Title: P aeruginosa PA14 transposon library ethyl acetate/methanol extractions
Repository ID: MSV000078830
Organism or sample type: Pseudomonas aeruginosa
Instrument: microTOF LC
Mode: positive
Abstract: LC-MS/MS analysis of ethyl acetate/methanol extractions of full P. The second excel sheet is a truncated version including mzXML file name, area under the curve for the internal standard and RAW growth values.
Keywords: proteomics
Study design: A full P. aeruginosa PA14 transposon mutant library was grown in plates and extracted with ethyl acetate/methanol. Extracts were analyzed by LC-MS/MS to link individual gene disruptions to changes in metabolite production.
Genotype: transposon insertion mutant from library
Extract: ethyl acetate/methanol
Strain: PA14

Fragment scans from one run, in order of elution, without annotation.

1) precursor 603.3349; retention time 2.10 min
244.1306 (999), 197.1290 (224), 245.1352 (115), 261.1218 (107), 147.0789 (106), 233.1326 (96), 169.1326 (92), 227.1022 (80), 407.1880 (62), 136.0776 (56), 327.1701 (50), 360.2044 (44)

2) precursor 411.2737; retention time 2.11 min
213.1258 (999), 171.1516 (175), 116.0748 (162), 214.1256 (162), 72.0845 (116), 172.1471 (97), 320.1605 (97), 384.6974 (95), 156.0743 (90), 155.0964 (80), 215.1382 (80), 84.0532 (78), 130.0833 (78), 184.1149 (78), 126.0554 (73), 161.1232 (73), 165.0583 (73), 318.2132 (73), 197.1375 (70), 280.1624 (70), 167.1215 (68), 244.1352 (68), 347.1641 (68), 385.2602 (68), 70.0666 (65), 85.0383 (65), 207.1048 (65), 391.1880 (65)

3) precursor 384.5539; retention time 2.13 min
244.1678 (999), 110.0724 (988), 215.1398 (944), 259.1348 (657), 70.0690 (551), 155.0903 (495), 84.0467 (465), 266.1289 (465), 127.0872 (389), 167.0825 (313), 195.0788 (297), 226.1545 (292), 235.1203 (266), 217.1286 (265), 147.1182 (237), 237.1246 (227), 185.0917 (209), 363.1793 (207), 196.0671 (184), 216.1446 (182), 86.0978 (170), 213.0913 (170), 168.0794 (162), 101.0733 (160), 207.1210 (159), 245.1596 (157), 264.1386 (157), 272.1654 (154)

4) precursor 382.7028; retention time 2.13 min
244.1674 (999), 266.1271 (788), 110.0740 (762), 155.0919 (678), 215.1418 (606), 217.1242 (581), 259.1345 (496), 167.0835 (494), 196.0623 (431), 315.1507 (427), 363.1721 (389), 207.1311 (344), 249.1012 (330), 195.0788 (323), 127.0864 (268), 237.1231 (260), 235.1183 (256), 120.0808 (249), 213.0940 (243), 147.1154 (239), 181.1015 (226), 272.1629 (213), 178.0550 (211), 226.1535 (209), 129.1077 (196), 84.0450 (167), 248.1148 (165), 166.0551 (163)

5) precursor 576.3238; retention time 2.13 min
314.1695 (999), 217.1227 (586), 266.1223 (311), 110.0719 (297), 315.1579 (260), 363.1760 (242), 155.0941 (219), 428.2096 (190), 235.1211 (180), 573.3124 (158), 249.1039 (147), 207.1266 (143), 183.1499 (131), 364.1758 (124), 245.1251 (114), 406.2207 (109), 419.7215 (106), 211.1484 (93), 300.1488 (93), 237.1218 (90), 259.1382 (88), 219.1236 (84), 218.1256 (83), 221.1020 (82), 331.1723 (81), 316.1730 (75), 226.1154 (74), 429.2129 (73)

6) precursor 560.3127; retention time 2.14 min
217.1199 (999), 231.0993 (408), 203.1030 (182), 218.1213 (86), 102.0549 (41)

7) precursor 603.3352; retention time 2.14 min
244.1293 (999), 197.1303 (508), 326.1706 (380), 261.1285 (295), 169.1358 (258), 233.1337 (241), 227.1078 (214), 228.1038 (191), 441.2296 (179), 136.0770 (172), 217.1308 (152), 147.0760 (147), 360.2018 (147), 132.1014 (142), 245.1233 (128), 301.1203 (118), 407.1804 (108), 262.1261 (106), 363.3363 (103), 215.1379 (98), 314.1754 (98), 442.2541 (93), 508.2537 (93), 183.1473 (91), 259.1587 (91), 489.2415 (91), 116.0708 (88), 173.1268 (88)

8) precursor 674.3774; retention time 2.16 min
244.1312 (999), 245.1328 (165), 233.1291 (148), 504.2440 (123), 147.0784 (105), 261.1278 (76), 268.1647 (61), 407.1967 (52), 227.1059 (44)

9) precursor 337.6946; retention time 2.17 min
244.1307 (999), 143.1187 (736), 147.0783 (643), 233.1308 (474), 261.1332 (314), 136.0773 (258), 72.0838 (245), 171.1167 (229), 166.0962 (227), 70.0699 (208), 130.0522 (206), 227.1054 (192), 246.1310 (142), 228.1067 (134), 84.0820 (129), 234.1357 (105), 84.0432 (103), 169.1330 (103), 110.0723 (92), 68.0516 (90), 235.1232 (90), 296.1856 (90), 100.9808 (87), 141.1069 (87), 129.0715 (84), 199.1112 (84), 282.1877 (82), 156.0742 (79)

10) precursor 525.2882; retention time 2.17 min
244.1298 (999), 245.1332 (193), 147.0794 (181), 227.1022 (145), 254.1527 (61), 70.0674 (51), 86.0967 (47), 217.1137 (46), 110.0732 (42)

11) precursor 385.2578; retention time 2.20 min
215.1409 (999), 155.0850 (276), 127.0892 (262), 272.1612 (202), 266.1280 (119), 110.0734 (106), 169.1339 (92), 70.0662 (76), 216.1430 (72), 226.1549 (65), 86.1001 (63), 259.1380 (60), 255.1387 (56), 273.1633 (53), 235.1195 (51), 363.1792 (51), 171.1111 (40)

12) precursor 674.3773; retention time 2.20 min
244.1311 (999), 245.1322 (173), 504.2467 (166), 233.1288 (163), 147.0770 (114), 261.1266 (71), 227.1057 (69), 268.1630 (54), 407.1917 (45), 171.1152 (42)

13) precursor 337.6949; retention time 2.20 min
244.1329 (999), 70.0683 (605), 143.1194 (463), 147.0819 (405), 233.1296 (350), 171.1197 (346), 129.1076 (273), 84.0839 (270), 261.1279 (248), 136.0758 (230), 245.1364 (226), 72.0800 (215), 130.0508 (200), 195.1465 (200), 234.1373 (157), 154.0846 (153), 98.0244 (150), 197.0936 (142), 227.1052 (139), 236.0854 (139), 292.0968 (139), 326.1410 (139), 169.1254 (131), 183.1471 (131), 149.0831 (124), 152.1416 (124), 216.1459 (124), 151.0821 (120)

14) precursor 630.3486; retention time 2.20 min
244.1316 (999), 147.0782 (111), 245.1338 (110), 227.1048 (104), 391.1968 (96), 369.1937 (83), 387.1996 (71), 240.1365 (67), 484.2568 (57), 415.2163 (44), 337.1884 (43), 284.1258 (40)

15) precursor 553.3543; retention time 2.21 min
244.1310 (999), 211.1464 (175), 183.1508 (122), 147.0792 (113), 245.1240 (91), 310.2111 (54)

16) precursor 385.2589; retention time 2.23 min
215.1405 (999), 155.0840 (265), 127.0883 (234), 110.0735 (171), 272.1602 (156), 216.1418 (101), 266.1263 (88), 70.0666 (82), 169.1332 (74), 86.0970 (68), 363.1806 (64), 235.1232 (60), 226.1514 (52), 84.0477 (48)

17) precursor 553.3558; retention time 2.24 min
244.1309 (999), 211.1450 (289), 245.1243 (173), 183.1515 (107), 147.0780 (106), 227.1042 (77), 310.2093 (64), 169.1318 (56), 197.1279 (51)

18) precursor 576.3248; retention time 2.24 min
217.1221 (999), 314.1716 (893), 235.1185 (513), 266.1257 (500), 428.2143 (436), 363.1743 (368), 155.0928 (315), 259.1385 (246), 245.1276 (237), 226.1193 (231), 331.1628 (221), 573.3158 (210), 267.1261 (187), 183.1495 (181), 198.1249 (180), 249.1064 (169), 315.1628 (165), 500.2300 (163), 244.1290 (156), 229.1571 (155), 207.1266 (152), 110.0765 (116), 363.6694 (116), 216.1000 (113), 166.0659 (112), 419.7183 (112), 120.0824 (109), 252.1490 (108)

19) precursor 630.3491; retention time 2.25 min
244.1311 (999), 415.2173 (617), 284.1281 (343), 186.1254 (142), 314.1686 (136), 391.1943 (131), 416.2183 (128), 229.1529 (127), 198.1317 (106), 155.0790 (103), 397.2095 (100), 187.0754 (99), 369.1800 (94), 129.0997 (92), 214.1157 (85), 315.1498 (82), 245.1197 (79), 302.1415 (79), 197.1348 (65), 272.1569 (63), 341.2039 (62), 243.1341 (61), 251.1503 (58), 132.1013 (54), 215.1429 (54), 385.2501 (52), 217.1142 (51), 227.0983 (49)

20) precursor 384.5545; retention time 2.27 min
215.1389 (999), 266.1263 (525), 110.0740 (443), 155.0876 (382), 259.1336 (353), 249.0998 (273), 272.1604 (233), 127.0864 (227), 235.1184 (224), 207.1249 (214), 237.1298 (178), 363.1803 (175), 217.1201 (147), 70.0687 (129), 346.1574 (124), 296.1639 (110), 211.1452 (105), 166.0623 (99), 250.0998 (95), 169.1387 (87), 226.1541 (86), 219.1063 (81), 86.0996 (79), 181.1003 (79), 216.1470 (79), 236.1251 (77), 340.6658 (77), 345.1699 (76)

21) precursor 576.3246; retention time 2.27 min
314.1717 (999), 428.2121 (912), 217.1257 (908), 331.1600 (546), 110.0744 (542), 266.1260 (443), 245.1274 (354), 259.1380 (342), 226.1198 (309), 249.0998 (309), 315.1628 (302), 235.1171 (296), 363.1757 (295), 183.1485 (282), 155.0953 (269), 573.3101 (256), 136.0782 (244), 419.7267 (234), 420.2203 (230), 345.1643 (183), 429.2182 (181), 70.0708 (178), 267.1341 (171), 301.1576 (171), 218.1232 (162), 211.1448 (146), 286.1804 (140), 234.1078 (136)

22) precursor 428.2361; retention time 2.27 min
215.1421 (999), 397.1602 (470), 266.1312 (425), 269.1048 (395), 302.1479 (392), 217.1235 (387), 363.1725 (327), 110.0728 (315), 166.0579 (297), 314.1756 (288), 235.1213 (256), 324.6555 (256), 221.1072 (238), 366.1713 (223), 296.1578 (217), 391.1589 (208), 129.1030 (190), 229.1550 (187), 207.1248 (184), 249.1075 (178), 237.1350 (175), 241.1112 (170), 216.1358 (158), 294.1271 (149), 198.0943 (143), 271.1727 (137), 191.0813 (134), 385.2603 (128)

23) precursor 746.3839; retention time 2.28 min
244.1666 (999), 217.1355 (342), 682.3600 (311), 259.0798 (180), 488.2909 (161), 226.1592 (157), 167.0835 (117), 344.1822 (113), 475.2043 (111), 683.3617 (109), 245.1599 (101), 218.1384 (99), 195.0824 (78), 120.0879 (71), 147.1112 (65), 328.1380 (63), 732.1672 (56), 489.2822 (51), 219.1541 (46), 227.1586 (46), 411.1853 (45), 284.1224 (44), 503.2033 (44), 315.1615 (43), 261.1330 (41)

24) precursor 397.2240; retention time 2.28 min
229.1577 (999), 183.1524 (219), 266.1200 (114), 136.0723 (110), 156.0823 (90), 70.0706 (86), 211.0865 (86), 221.0928 (71), 171.1087 (69), 270.2025 (69), 101.1091 (65), 231.1175 (65), 165.0547 (64), 180.0468 (64), 267.1378 (62), 213.1288 (60), 110.0733 (59), 209.1033 (59), 300.1371 (57), 104.0592 (55), 274.1669 (55), 311.1914 (55), 199.0829 (52), 226.1253 (52), 284.1453 (52), 286.1731 (52), 107.0649 (50), 143.1149 (50)

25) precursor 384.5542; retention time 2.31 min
110.0744 (999), 155.0912 (705), 266.1289 (671), 70.0682 (633), 259.1304 (553), 249.0994 (515), 314.6671 (454), 315.1616 (404), 235.1196 (378), 211.1466 (347), 363.1750 (347), 183.1497 (324), 215.1468 (324), 217.1130 (286), 237.1297 (278), 314.1804 (263), 219.1067 (259), 229.1639 (259), 166.0633 (255), 221.1105 (236), 236.1218 (229), 127.0898 (210), 166.1208 (210), 209.1026 (202), 202.1104 (183), 125.0553 (175), 97.0362 (168), 345.1525 (164)

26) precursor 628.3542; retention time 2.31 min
415.2181 (999), 284.1260 (589), 186.1246 (310), 155.0828 (237), 243.1358 (185), 416.2215 (184), 397.2104 (149), 187.0718 (122), 256.1294 (117), 261.1462 (96), 197.1309 (82), 229.1532 (78), 302.1444 (72), 285.1339 (63), 127.0878 (61), 518.2411 (60), 70.0681 (53), 169.1022 (52), 272.1360 (51), 183.1262 (46), 311.1708 (46), 318.1694 (42)

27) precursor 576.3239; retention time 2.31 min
217.1232 (999), 314.1717 (875), 235.1222 (494), 155.0913 (399), 211.1455 (374), 428.2120 (361), 110.0731 (350), 363.1815 (312), 573.3171 (312), 245.1241 (292), 266.1234 (284), 331.1577 (279), 315.1629 (275), 405.7300 (239), 376.1872 (226), 259.1361 (215), 120.0817 (202), 247.1250 (188), 195.1118 (182), 252.1573 (179), 181.0992 (173), 237.1224 (168), 248.1148 (168), 397.1942 (164), 460.2418 (164), 229.1482 (162), 70.0678 (157), 574.3179 (157)

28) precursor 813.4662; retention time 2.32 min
312.1926 (999), 528.3049 (944), 211.1455 (692), 217.1179 (557), 597.3285 (541), 318.1678 (490), 529.3049 (422), 294.1839 (387), 286.1393 (271), 244.1301 (248), 215.1396 (241), 496.2740 (211), 314.1709 (185), 319.1726 (183), 284.1181 (181), 268.1767 (177), 183.1464 (172), 498.2585 (156), 199.1084 (147), 428.2233 (144), 598.3224 (144), 369.1857 (121), 313.1941 (119), 383.1973 (115), 387.1797 (106), 171.1199 (103), 321.1685 (103), 569.3397 (96)

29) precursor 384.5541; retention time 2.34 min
266.1262 (999), 259.1388 (799), 110.0739 (699), 155.0985 (440), 235.1210 (413), 217.1216 (409), 249.0927 (386), 228.1132 (368), 340.6651 (354), 86.0994 (350), 315.1481 (350), 70.0727 (327), 101.0704 (322), 363.1713 (313), 208.1088 (304), 207.1252 (300), 364.1798 (300), 253.1554 (268), 335.1815 (259), 226.1084 (236), 244.1646 (236), 247.1317 (227), 267.1302 (227), 202.0873 (223), 129.1021 (213), 140.0690 (191), 223.1041 (186), 354.6648 (186)

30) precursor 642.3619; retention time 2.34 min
472.2410 (999), 226.1202 (980), 355.1612 (411), 314.1698 (402), 198.1243 (260), 217.1187 (244), 473.2434 (220), 455.2081 (199), 143.1199 (174), 244.1273 (156), 357.1843 (130), 70.0676 (125), 230.1160 (120), 454.2234 (111), 199.1277 (107), 373.1688 (103), 356.1607 (101), 375.1829 (99), 413.2341 (98), 183.1175 (97), 346.1457 (93), 227.1195 (92), 235.1173 (89), 245.1206 (88), 315.1679 (85), 414.2472 (85), 269.1119 (84), 115.0888 (82)

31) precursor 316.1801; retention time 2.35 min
272.1374 (999), 183.1264 (210), 273.1423 (190), 200.1526 (167), 70.0656 (147), 227.1161 (127), 201.1398 (110), 231.1166 (107), 213.0903 (91), 185.0931 (89), 203.1214 (80), 300.1806 (78), 159.0905 (74), 217.1014 (67), 120.0807 (60), 86.1053 (57), 260.1651 (55), 268.1208 (55), 115.0908 (54), 113.0689 (52), 191.0809 (52), 214.1229 (51), 98.0895 (49), 147.0742 (49), 153.0665 (49), 237.1149 (49), 238.1072 (48), 205.1096 (46)

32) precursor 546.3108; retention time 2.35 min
233.1318 (999), 261.1255 (523), 279.1331 (209), 244.1269 (161), 376.1852 (156), 286.1805 (105), 183.1498 (97), 211.1428 (95), 268.1641 (87), 262.1247 (84), 234.1321 (81), 229.1155 (70), 377.1915 (69), 136.0766 (62), 263.1229 (62), 197.1341 (60), 248.1246 (60), 215.1366 (57), 186.0569 (51), 471.2043 (51), 498.9699 (50), 99.0684 (46), 226.0956 (46), 195.1169 (45), 521.9672 (45), 242.0676 (44), 438.7024 (44), 116.0757 (43)

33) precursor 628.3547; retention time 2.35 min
415.2210 (999), 284.1236 (410), 383.2346 (380), 186.1268 (362), 155.0828 (321), 243.1331 (261), 214.1158 (213), 272.1459 (202), 261.1460 (195), 384.2297 (179), 397.2112 (179), 217.1168 (151), 229.1485 (144), 318.1635 (140), 244.1315 (135), 256.1373 (135), 416.2171 (135), 187.1136 (119), 300.1501 (119), 197.1260 (115), 302.1274 (105), 314.1696 (105), 200.1466 (103), 417.2193 (103), 255.1138 (101), 311.2171 (99), 466.7321 (94), 127.0877 (92)

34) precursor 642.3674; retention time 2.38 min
472.2386 (999), 226.1206 (926), 198.1241 (429), 244.1325 (329), 355.1614 (328), 314.1759 (290), 115.0901 (280), 455.2180 (183), 413.2359 (178), 415.2210 (176), 473.2375 (165), 375.1936 (164), 454.2217 (162), 258.1101 (161), 284.1272 (159), 86.0995 (147), 414.2409 (134), 101.0744 (132), 217.1194 (132), 357.1718 (121), 213.1654 (115), 143.1129 (113), 147.0795 (113), 245.1255 (110), 380.1793 (110), 497.2756 (107), 266.1241 (106), 241.0880 (104)

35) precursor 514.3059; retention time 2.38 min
229.1573 (999), 159.0788 (111), 187.0725 (110), 230.1627 (90)

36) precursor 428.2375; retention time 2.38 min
215.1420 (999), 185.1662 (169), 284.1258 (136), 186.1273 (95), 216.1430 (91), 169.1339 (85), 269.1053 (72), 229.1591 (70), 70.0671 (69), 86.0992 (64), 155.0847 (59), 217.1433 (53), 324.6573 (42), 166.0634 (41), 256.1343 (41)

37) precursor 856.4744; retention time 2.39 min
284.1251 (999), 643.3284 (864), 397.2065 (418), 186.1265 (264), 496.2726 (251), 369.2147 (200), 644.3367 (188), 155.0807 (166), 256.1306 (155), 497.2470 (152), 215.1380 (145), 214.1196 (119), 229.1568 (94), 285.1351 (90), 610.3192 (86), 710.3772 (68), 244.1328 (64), 187.1297 (63), 213.1566 (56), 300.1579 (56), 709.3833 (52), 370.2151 (52), 468.2951 (51), 469.2286 (50), 216.1421 (48), 247.1276 (47), 230.1204 (44), 314.1800 (44)

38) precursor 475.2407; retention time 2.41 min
229.1566 (999), 171.0778 (326), 219.0822 (177), 230.1550 (57)

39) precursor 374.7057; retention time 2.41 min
167.0837 (999), 244.1663 (966), 185.0949 (521), 217.1340 (383), 147.1154 (360), 226.1520 (229), 129.1011 (146), 130.0832 (111), 94.0668 (106), 70.0699 (104), 139.0925 (101), 186.0919 (99), 168.0805 (91), 246.1309 (85), 233.0944 (84), 197.1323 (76), 122.0646 (67), 235.0903 (66), 245.1591 (66), 209.1257 (65), 242.1472 (65), 104.0544 (62), 206.1060 (61), 227.1432 (61), 218.1306 (60), 335.2169 (60), 307.1143 (57), 315.1390 (57)

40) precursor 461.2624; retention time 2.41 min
229.1562 (999), 157.0989 (303), 205.1032 (271), 230.1620 (168), 70.0679 (116), 231.1657 (88), 360.1953 (85), 183.1542 (82), 101.0705 (69), 244.1305 (65), 158.1007 (52), 104.0542 (47), 263.1403 (41)

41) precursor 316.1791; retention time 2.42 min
272.1384 (999), 200.1548 (367), 213.0920 (263), 183.1202 (167), 229.1552 (155), 195.0802 (127), 223.1254 (120), 188.0709 (110), 184.1320 (106), 86.0936 (101), 296.1526 (96), 214.0829 (89), 196.0738 (87), 273.1396 (87), 284.1343 (87), 117.0756 (85), 140.0715 (82), 211.1234 (82), 157.1143 (80), 198.1320 (80), 141.0236 (78), 167.1246 (78), 181.1001 (78), 212.0969 (78), 110.0732 (75), 160.0811 (75), 201.1521 (75), 255.1036 (75)

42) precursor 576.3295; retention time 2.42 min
314.1699 (999), 573.3168 (919), 251.1496 (895), 217.1221 (869), 229.1529 (832), 110.0719 (610), 223.1579 (468), 363.1833 (393), 211.1452 (351), 138.0646 (339), 183.1549 (318), 574.2957 (313), 259.1335 (309), 339.2082 (297), 235.1229 (280), 169.1133 (272), 252.1517 (263), 491.3257 (263), 266.1261 (242), 112.0885 (234), 215.1370 (226), 249.1006 (222), 70.0660 (217), 461.2817 (213), 556.2766 (213), 245.1248 (201), 171.1047 (184), 219.1067 (184)

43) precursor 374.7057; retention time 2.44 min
167.0843 (999), 244.1676 (759), 217.1355 (461), 147.1131 (365), 185.0912 (269), 84.0776 (166), 226.1571 (158), 245.1601 (155), 120.0837 (140), 210.0780 (129), 140.0737 (125), 186.0958 (114), 168.0860 (113), 70.0682 (100), 130.0848 (76), 242.1571 (76), 121.0874 (68), 129.1042 (66), 122.0635 (64), 102.0557 (60), 110.0748 (58), 218.1362 (57), 94.0668 (52), 243.1354 (48), 104.0591 (46), 233.1030 (46), 215.0874 (41), 329.1758 (40)

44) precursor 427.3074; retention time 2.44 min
215.1400 (999), 169.1346 (233), 211.1478 (187), 183.1505 (163), 185.1649 (137), 216.1436 (116), 285.1236 (73), 197.1234 (64), 284.1235 (61), 244.1674 (55), 110.0768 (51), 267.1306 (47), 207.1230 (46), 186.1248 (44), 212.1469 (44), 397.1626 (44), 86.0971 (41), 166.0605 (41), 236.1150 (41)

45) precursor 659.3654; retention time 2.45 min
245.1166 (999), 217.1343 (261), 246.1193 (152), 489.2339 (129), 268.1678 (119), 387.2408 (72), 657.3234 (59), 392.1808 (53), 169.0996 (52), 171.1148 (50), 218.1387 (43), 247.1196 (43)

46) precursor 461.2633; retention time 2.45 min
229.1559 (999), 205.0999 (377), 263.1424 (274), 70.0665 (207), 157.1013 (178), 360.1992 (149), 230.1520 (126), 244.1363 (103), 169.1297 (100), 253.1468 (96), 101.0731 (92), 211.1430 (90), 84.0829 (80), 199.0828 (77), 395.1689 (75), 203.1064 (71), 225.0719 (71), 86.0963 (69), 365.2098 (69), 201.1088 (67), 199.1831 (65), 293.1329 (65), 429.2356 (65), 126.0552 (61), 215.1368 (61), 361.1943 (61), 449.1782 (61), 321.0847 (59)

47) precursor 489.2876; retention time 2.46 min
229.1553 (999), 233.1293 (604), 211.1463 (501), 183.1508 (422), 136.0783 (404), 261.1232 (337), 235.1454 (291), 263.1402 (257), 279.1431 (240), 116.0730 (229), 230.1544 (197), 245.1275 (190), 70.0657 (176), 201.1267 (137), 217.1385 (134), 234.1328 (128), 236.1444 (92), 184.1484 (85), 376.1908 (84), 110.0732 (74), 215.1096 (71), 264.1468 (71), 166.0798 (65), 181.0661 (64), 231.1534 (61), 363.1663 (61), 342.1848 (60), 341.1639 (58)

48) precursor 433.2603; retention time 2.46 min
263.1424 (999), 143.1182 (201), 213.0975 (113), 70.0678 (98), 187.1071 (98), 413.1720 (96), 157.1271 (92), 264.1474 (92), 271.0935 (84), 410.7298 (82), 120.0790 (78), 159.0799 (78), 188.0709 (78), 254.1552 (78), 333.1544 (76), 380.1723 (76), 262.1328 (74), 266.1590 (74), 84.0829 (72), 230.0800 (72), 110.0693 (70), 149.0677 (70), 235.1171 (70), 395.7900 (70), 245.1260 (68), 226.1250 (66), 231.1560 (66), 85.0559 (64)

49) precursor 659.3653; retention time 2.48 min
245.1174 (999), 217.1353 (232), 246.1214 (125), 268.1666 (95), 489.2343 (87), 392.1802 (58), 218.1359 (43), 316.1683 (43), 387.2399 (43)

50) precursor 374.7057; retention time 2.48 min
244.1681 (999), 167.0838 (930), 185.0912 (567), 217.1340 (371), 226.1522 (278), 233.0973 (255), 147.1183 (248), 245.1674 (160), 130.0870 (138), 129.1026 (107), 70.0686 (103), 218.1403 (100), 120.0870 (90), 210.0763 (90), 102.0545 (88), 310.1581 (86), 122.0595 (77), 139.0853 (72), 168.0822 (72), 181.0989 (72), 263.1456 (71), 84.0831 (69), 186.0955 (69), 229.1601 (67), 246.1693 (66), 215.1441 (65), 197.1318 (63), 150.0608 (56)

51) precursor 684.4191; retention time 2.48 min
230.1166 (999), 243.1364 (754), 356.2207 (541), 215.1411 (304), 231.1193 (121), 244.1401 (113), 357.2179 (91), 455.2839 (91), 329.1859 (83), 427.2877 (76), 213.0874 (74), 86.0977 (47)
